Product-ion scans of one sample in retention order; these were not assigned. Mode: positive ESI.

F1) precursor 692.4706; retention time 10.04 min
high: 229.0732 284.1498 386.2332 498.3442 551.4992 552.5018 632.4510 689.5179 690.5198 692.4650
mid: 109.1033 137.1351 146.9373 190.9053 239.2407 269.1647 269.8664 340.2181 357.1495 359.6635 443.4887 477.2300 493.5390 531.3290 580.3394 611.4930 688.1310 690.4411

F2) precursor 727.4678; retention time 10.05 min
high: 200.1175 685.4382 727.4695
mid: 86.9936 87.0430 99.0807 107.9703 117.0903 133.0877 145.0848 157.1223 174.1536 177.1163 203.1309 206.1436 241.0712 255.1655 261.1701 291.2197 305.8701 319.2087 336.0739 467.8045 664.5112 686.4350 686.5244 724.8120 724.9962

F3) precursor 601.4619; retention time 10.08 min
high: 601.4631
mid: 162.1253 197.0155 213.1192 239.1490 302.0264 313.2706 334.2395 378.9493 517.3803 599.4434 599.5034
low: 176.0712 184.8876 223.1332 235.0717 236.9070 245.1252 288.1932 324.8032 327.3304 385.3731 411.2977 429.2898 437.2094 451.8534 455.3124 477.4025

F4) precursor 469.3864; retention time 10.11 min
high: 469.3851
mid: 82.0758 150.0648 193.2092 198.9618 212.2414 229.1575 284.8560 301.1401 311.0976 341.2769 355.0761 385.1740 466.3406 467.3492
low: 107.9685 116.0547 121.0981 242.9490 244.9579 268.0375 311.2835 316.2838 385.2065 406.8761 413.4061 417.2549 466.5381

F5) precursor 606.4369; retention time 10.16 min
high: 276.1591 322.1645
mid: 68.9045 87.0457 121.0522 148.0818 167.0888 177.1178 189.1238 192.0647 217.1212 247.2000 277.1635 281.1539 304.1560 305.1526 311.1606 323.1694 325.1638 389.3728 390.3423 434.2900 435.2874 437.2189 546.4152 603.4090 604.4048 606.4390

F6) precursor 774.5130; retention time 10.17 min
high: 772.4897 774.5110
mid: 82.0722 101.1002 167.0784 177.1206 200.1225 215.0831 233.1711 251.1569 253.1804 260.1665 314.1412 352.1794 353.1856 389.2515 421.2680 520.3112 662.3788 663.3954 696.5000 714.4929 715.5002 718.1919 747.9713 770.4982 771.4878 772.0258

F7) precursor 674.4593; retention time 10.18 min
high: 294.1318 335.2194 674.4580
mid: 87.0494 107.9704 141.0880 171.0590 193.0902 195.1509 211.1277 225.1098 257.0987 267.1465 284.1584 321.1207 371.2316 377.3073 391.2802 391.3522 421.2585 422.2625 477.3243 502.3133 557.3698 573.3553 576.4392 617.3812 671.4854

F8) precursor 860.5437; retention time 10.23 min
high: 860.5438
mid: 87.0416 149.0601 181.0917 185.8468 194.1157 276.1685 302.2126 314.9546 376.1715 381.1423 415.1732 415.2859 419.3510 427.2117 429.2562 435.2242 471.2350 494.2664 537.1992 549.4551 554.3611 620.3660 679.4575 778.5634 783.5358 799.5087 857.5937

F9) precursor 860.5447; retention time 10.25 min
high: 860.5435
mid: 157.0846 200.1807 282.0800 309.1286 314.1822 340.1524 381.3206 389.2494 415.1601 417.2443 423.2719 425.3521 436.1907 438.2400 438.2899 450.1595 467.2144 471.4521 493.8551 532.1837 548.5837 573.8527 801.6118 853.5667 856.5644 857.5648 858.5335

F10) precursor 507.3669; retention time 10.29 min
high: 507.3632
mid: 83.0911 135.0042 149.1433 166.0908 187.1427 215.1038 216.9182 241.0966 243.9324 268.8259 287.2534 293.0811 331.2997 379.1713 394.2406 395.2393 396.2325 420.2206 431.3862 436.9782 438.4547 441.2981 442.4264 458.2796 460.2862 504.2852 505.3428

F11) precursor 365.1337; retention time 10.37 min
high: 149.1310 183.1850 184.8867 251.0498 257.7813 284.2954 285.2975 298.3247 305.2000 308.2639 324.3348 349.3036 349.3519 363.3069 365.1318

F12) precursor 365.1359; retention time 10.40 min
high: 56.0792 131.0831 140.0648 158.9720 183.1918 184.1872 184.8867 191.1147 200.2041 205.0571 213.1458 232.9708 255.1135 284.3065 287.2699 302.2897 305.1653 350.3179 363.1597

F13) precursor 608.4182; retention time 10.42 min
high: 495.3022 606.4020 608.4194
mid: 90.9781 130.1535 155.0708 177.0642 179.1042 194.1185 205.1247 225.0643 227.0854 257.0628 298.2653 309.3282 311.2892 365.1685 369.8330 371.1678 437.0095 441.3128 474.2928 494.2862 496.2784 547.3883 565.3702 605.3977 605.4734

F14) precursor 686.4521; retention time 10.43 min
high: 117.0943 683.4938 684.4937 686.4489
mid: 132.0998 137.1044 158.9591 173.1220 177.1198 186.1223 197.9205 200.1208 203.1220 217.9168 233.1636 267.2755 308.1486 316.7106 364.2119 374.2503 449.2833 500.8783 519.3740 525.8474 549.4797 649.4977 683.4313 684.7778

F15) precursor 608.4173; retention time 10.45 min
high: 151.1108 163.0503 179.0298 184.8977 185.1782 192.0662 198.0463 221.0533 234.9892 244.0897 283.2633 340.8792 348.2465 355.1187 365.1572 389.2538 421.2423 475.3372 493.2665 495.2934 548.7847 604.4425 605.3323 605.3961 605.4677 606.4153 606.6697 608.4198

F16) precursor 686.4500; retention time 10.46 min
high: 683.4949 686.4505
mid: 87.0419 89.0621 99.0848 116.0888 137.0326 157.1251 176.0636 185.1164 186.1259 200.1140 206.1373 249.1340 257.1591 313.1835 346.1635 425.0463 457.2793 463.0618 475.2730 519.3622 533.3283 549.5089 683.4401 684.4320 684.4968 684.7657

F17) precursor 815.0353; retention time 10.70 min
high: 87.0432 99.0848 117.0898 119.0353 156.0828 189.0728 200.1202 215.1415 229.1412 233.1710 258.1581 261.1675 273.1813 283.1507 316.1953 405.3095 471.1953 517.8835 533.4618 681.0829 779.4819 784.5406 811.5802 812.0711 812.5556 815.0391
mid: 115.0865 773.3997

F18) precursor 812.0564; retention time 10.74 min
high: 87.0426 200.1207 203.1277 229.1396 233.1741 261.1647 262.1789 287.1820 812.0612
mid: 99.0798 131.1651 147.0915 153.1020 183.0451 200.1591 235.1675 258.1644 287.7013 316.7044 319.2080 335.2550 365.1316 540.4034 806.1636 808.5141 809.5693 810.1093 810.5436

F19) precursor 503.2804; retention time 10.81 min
high: 503.2773
mid: 126.0405 132.9829 143.0875 167.0878 176.0627 198.0794 203.1049 227.1952 260.1246 293.8795 295.1827 297.0882 311.2710 313.2663 350.3278 371.1620 411.2762 419.8388 442.3439 457.2769 458.2807 464.8835 488.3697 500.5255 501.3351 501.3784 501.4274

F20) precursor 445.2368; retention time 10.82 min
high: 445.2370
mid: 85.1013 107.9647 111.0863 129.0285 149.0266 149.0962 162.0488 184.8886 200.0736 208.8939 255.1121 279.9236 295.1895 298.2715 299.2060 306.9442 315.1374 315.2503 321.2044 351.9780 399.1674 399.2401 442.3523 442.3983 443.2475 443.2977 443.3319

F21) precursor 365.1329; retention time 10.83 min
high: 77.0350 91.9799 158.9661 162.9941 163.0474 183.1851 184.1700 184.8856 218.1334 243.0993 244.1574 245.0653 291.0473 297.0808 324.3187 327.7898 334.8893 363.1732

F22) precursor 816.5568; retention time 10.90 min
high: 816.5580
mid: 87.0436 117.0924 133.0913 134.0908 157.1251 173.8181 203.1306 215.1413 235.1665 247.0862 254.1522 281.0960 283.1136 284.1079 317.1537 368.2224 375.1400 443.2748 444.9044 445.3112 644.4024 704.4121 761.5312 792.0303 814.2662 814.5322 815.0494

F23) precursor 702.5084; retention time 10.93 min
high: 118.1003 135.0042 200.1207 228.8298 229.1447 235.1579 244.1653 273.1849 273.2073 316.7014 390.2445 466.2937 575.4143 604.4842 699.4564 699.4716 700.9725 702.5134
mid: 87.0476 157.1080 356.0987 419.1943 498.3832 525.0157 531.5129 547.3770 690.5848 699.9670

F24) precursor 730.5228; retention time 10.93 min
high: 206.1377 727.4654 728.5131 730.5251
mid: 87.0495 157.1245 186.1297 189.0184 207.1436 235.1544 235.1792 242.2803 279.0814 292.1954 301.2128 305.8780 323.2228 353.1638 461.2336 479.3521 582.3640 663.0673 685.4363 686.4403 712.5569 726.5225 727.9835 728.9837

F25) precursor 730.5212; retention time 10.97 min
high: 727.4705 730.5248
mid: 157.1245 176.0663 184.0874 209.0819 215.0773 217.0848 234.1222 235.1013 309.1824 313.2047 323.1973 336.1583 341.2142 376.2037 421.7537 433.2291 520.0164 579.3638 618.3862 646.5392 684.7712 686.4318 699.4775 727.9725 728.4666 728.5008

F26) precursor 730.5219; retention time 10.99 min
high: 730.5226
mid: 89.0659 95.8583 215.1647 226.9598 237.0744 239.0891 255.0898 257.1006 294.2288 295.2014 297.0966 304.1624 308.0683 351.3313 371.2883 415.4778 429.2536 467.2550 467.3109 544.2412 597.0579 618.3834 657.5136 686.4421 687.4397 727.4758 728.4999

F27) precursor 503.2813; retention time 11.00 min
high: 501.4242 503.2798
mid: 80.9540 98.9186 107.9663 124.0914 127.0338 149.0290 162.9975 169.0499 184.8918 203.1089 215.0685 226.9508 241.1056 255.2532 269.0374 315.1920 356.2182 361.2711 363.1931 371.1657 411.2432 443.3256 445.2946 457.2772 469.3587 501.3778

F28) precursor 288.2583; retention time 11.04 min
high: 175.1015 186.0947 188.1122 288.2580
mid: 104.0757 106.0913 122.8305 130.0935 133.0768 146.0918 147.0989 163.1041 175.0193 176.1045 176.8600 187.0983 188.1451 189.1178 197.1258 198.1376 202.1256 204.1490 225.0096 230.1850 286.2431
low: 93.0791 148.1011 191.1315

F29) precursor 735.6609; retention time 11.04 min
high: 239.1429 733.6467 735.6588
mid: 159.0041 164.0474 193.1249 221.1278 227.0002 240.1513 269.1612 279.1451 281.1683 313.2659 354.9910 371.2373 380.3459 388.4183 481.4604 526.2962 563.4832 564.5169 617.6342 673.6221 679.5783 731.6851 732.6862 733.5726 734.1228

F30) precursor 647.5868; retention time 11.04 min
high: 286.2022 535.4421 647.5862
mid: 93.1136 123.1480 158.9953 184.9296 186.9330 211.1035 218.1174 229.1296 245.1604 251.1107 258.2238 259.0775 288.2077 304.2175 318.3216 322.2380 360.2979 365.3214 378.3044 460.4242 473.7655 490.4669 587.5557 644.5229 645.6227

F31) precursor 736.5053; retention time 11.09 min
high: 239.0908 647.4214 733.4824 736.4998
mid: 84.0177 90.9770 157.1026 168.0716 177.1069 216.9186 240.0964 249.8634 257.1010 347.2294 353.1517 379.2401 433.2245 463.1642 467.2074 516.8610 535.3131 555.4279 602.9880 645.4118 669.4232 675.4854 732.5066 734.4861

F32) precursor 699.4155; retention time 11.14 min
high: 699.4124
mid: 95.0871 117.0910 119.0849 119.1066 157.1050 176.0370 177.1154 184.9729 200.9527 203.1397 204.0758 226.9518 294.1397 302.9982 322.2004 340.3293 372.1616 389.2229 415.2584 546.2039 547.6544 562.0531 571.2048 583.3870 660.4316 669.4844 695.3710

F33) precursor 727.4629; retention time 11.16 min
high: 87.0490 107.9700 117.0908 157.1208 177.1223 195.0085 200.1105 233.1185 294.1316 295.1272 302.2021 370.2495 395.8110 427.0636 443.3277 445.1671 457.1377 485.3001 493.1354 521.7883 544.9349 685.4439 686.4435 724.9868 725.5168 725.5793 725.8381 727.4711

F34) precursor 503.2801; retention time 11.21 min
high: 501.4314 503.2807
mid: 88.1131 107.9658 139.0734 162.0455 175.0336 176.0603 184.8842 225.1088 244.9971 267.0249 355.2119 357.1440 359.1642 371.1569 375.2002 383.2094 399.2170 407.0344 415.2248 437.2542 457.2666 458.2769 461.1668 500.4016 501.3609 501.3960

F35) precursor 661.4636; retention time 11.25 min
high: 661.4642
mid: 209.1390 251.1375 262.9257 272.9771 295.1906 296.2367 297.2469 299.1487 319.1851 320.8601 324.1409 370.3651 371.9814 465.2411 474.2545 490.8921 507.3552 510.5589 523.4574 537.4536 549.3496 602.6655 619.6148 620.8030 658.1600 658.4151 659.4188

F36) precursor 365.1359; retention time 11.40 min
high: 90.9768 105.0331 105.0657 158.9626 161.0143 162.0469 183.1897 184.8853 184.9765 203.1948 225.1284 271.9940 295.1649 299.1606 326.9870 330.2230 331.3221 349.3233 352.3878 363.2791
mid: 162.1084 184.1987 237.1073 261.1700 342.3694

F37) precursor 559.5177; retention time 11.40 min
high: 559.5178
mid: 107.9708 119.0638 133.0827 134.0154 158.9701 210.0611 216.9229 218.9218 223.8893 225.8837 226.9606 242.2963 298.0201 309.1415 326.9007 327.1164 342.2480 385.1958 389.2445 447.3793 449.2903 480.4592 541.4363 553.8807 556.4756 557.4365 557.5045

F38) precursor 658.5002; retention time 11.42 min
high: 656.4869 658.5004
mid: 216.9182 225.0765 247.2095 249.2202 432.2370 434.2581 544.3568 545.3696 546.3743
low: 205.1029 207.0654 261.1695 285.2422 292.2343 295.1949 306.7582 311.2275 316.2310 325.0516 341.2294 473.2391 477.3136 482.8271 545.4252 601.4375 655.4595

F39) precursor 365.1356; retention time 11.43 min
high: 98.9168 105.0777 121.0107 160.0368 166.1517 183.1879 184.1659 184.8923 191.0957 195.0789 201.1646 207.1006 221.0986 224.1328 256.7994 265.0874 298.0225 307.3086 321.1317 349.1851 349.3181 363.1615

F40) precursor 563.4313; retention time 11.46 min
high: 283.2864 561.3351 561.5407 563.4315
mid: 156.0443 158.9647 162.0510 172.0394 175.0369 177.0398 197.1180 226.9516 242.9415 252.8725 282.9823 301.7912 303.1464 309.3274 310.3125 348.3706 371.1649 451.3004 493.3797 509.2515 516.3160 560.8762 561.4097 561.4858

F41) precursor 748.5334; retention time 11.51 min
high: 688.5216 748.5377
mid: 158.1064 160.1351 211.0272 216.0994 242.9247 243.9389 267.0918 269.1066 318.9167 326.9364 365.2314 410.8523 423.2544 434.2404 495.2643 536.3964 619.3586 666.5366 689.5156 703.3964 713.4335 723.4673 744.5259 744.8394 745.5507 746.5577

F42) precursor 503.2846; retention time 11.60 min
high: 457.2692 458.2776 503.2823
mid: 98.9225 161.0186 162.0498 162.9973 165.0876 167.1091 176.0766 210.1868 223.0948 247.2120 263.1999 301.2085 302.9360 331.2663 339.0031 359.2181 371.1689 399.2353 400.2319 401.2410 415.2342 437.1890 459.2790 501.2706 501.3771

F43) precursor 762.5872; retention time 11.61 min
high: 762.5837
mid: 87.0455 89.0620 99.0906 181.1215 186.1210 190.9166 200.1171 203.1200 229.1450 258.1591 307.0360 310.9673 314.2078 320.8567 333.8728 336.1906 378.9106 433.2533 469.2978 506.1113 523.4667 620.8676 733.7883 759.4932 759.5743 760.4777 760.5744

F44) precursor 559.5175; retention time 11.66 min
high: 559.5125
mid: 75.0559 123.0421 158.9699 179.0520 201.0690 222.9887 226.9483 226.9842 229.1066 246.1108 273.1358 285.8067 288.1067 293.1359 302.0623 357.1452 392.2108 405.1942 421.2293 432.9652 434.1408 493.1737 515.3116 516.3407 540.5109 556.6625 557.4123

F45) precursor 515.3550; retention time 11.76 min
high: 515.3524
mid: 118.0592 270.2685 273.1652 280.1085 287.1255 296.2856 311.2837 327.2308 399.3012 401.2421 416.1432 469.3122 469.3551 512.4922 513.3440 513.4112
low: 381.2762

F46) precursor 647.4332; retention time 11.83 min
high: 608.4203 609.4210 647.4355
mid: 155.9960 157.1079 215.1475 242.2864 325.2666 358.2024 366.8548 389.2671 401.3414 402.9640 434.4679 445.3119 556.5399 560.5051 562.3798 586.4336 588.6265 590.9244 601.6134 608.4924 610.4440 639.4373 644.9637 645.4885 645.5486

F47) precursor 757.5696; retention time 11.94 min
high: 757.5677
mid: 115.0758 117.0970 130.1539 158.0935 164.0067 184.0713 186.1276 218.9222 221.0776 226.9556 231.1901 270.9745 300.0576 311.2798 343.2112 356.2295 396.8931 540.3665 562.4029 604.2097 621.4234 625.0114 645.4427 712.9540 755.4327 755.4790 755.5919

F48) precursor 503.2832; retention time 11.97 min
high: 371.1660 503.2832
mid: 107.9663 135.0779 135.1149 149.0412 162.0497 162.8782 175.0312 184.8857 252.8768 269.1776 296.2064 301.1517 311.1885 327.1728 341.1937 344.2135 347.3371 351.0221 371.1998 433.0139 437.2062 457.2773 458.2832 464.1920 501.1911 501.4573

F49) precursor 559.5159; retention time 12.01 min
high: 559.5147
mid: 105.8901 131.1605 158.9760 162.0471 176.0705 182.9590 195.9876 216.9243 239.1463 244.8518 276.9529 298.0327 321.1419 343.1263 355.1421 372.2656 375.1786 416.9783 457.3515 515.3281 517.1281 517.3360 521.1183 527.2993 535.2169 545.1318 557.4426

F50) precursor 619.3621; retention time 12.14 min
high: 619.3574
mid: 80.9463 87.0450 90.9740 117.0969 123.0453 150.9904 175.0273 176.0703 184.8961 193.1137 216.9193 223.9821 235.9124 311.0952 346.2352 394.1070 439.1839 460.9820 467.2088 538.3405 566.9905 573.3610 574.3588 615.9600 616.5581 617.3719 617.4423

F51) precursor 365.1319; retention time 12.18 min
high: 161.0151 163.0039 182.8904 183.1889 184.1694 198.2160 226.2458 226.9460 273.9518 305.1525 318.1860 321.0042 324.3179 328.7147 345.1520 349.3218 363.3116

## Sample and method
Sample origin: Pseudomonas aeruginosa
Instrument: maXis
Preparation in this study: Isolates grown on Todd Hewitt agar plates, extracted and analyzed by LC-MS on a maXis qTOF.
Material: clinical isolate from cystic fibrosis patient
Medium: Todd Hewitt agar
Dataset: CF Strains Todd Hewitt Agar
Tags: Cystic fibrosis, bacterial isolates
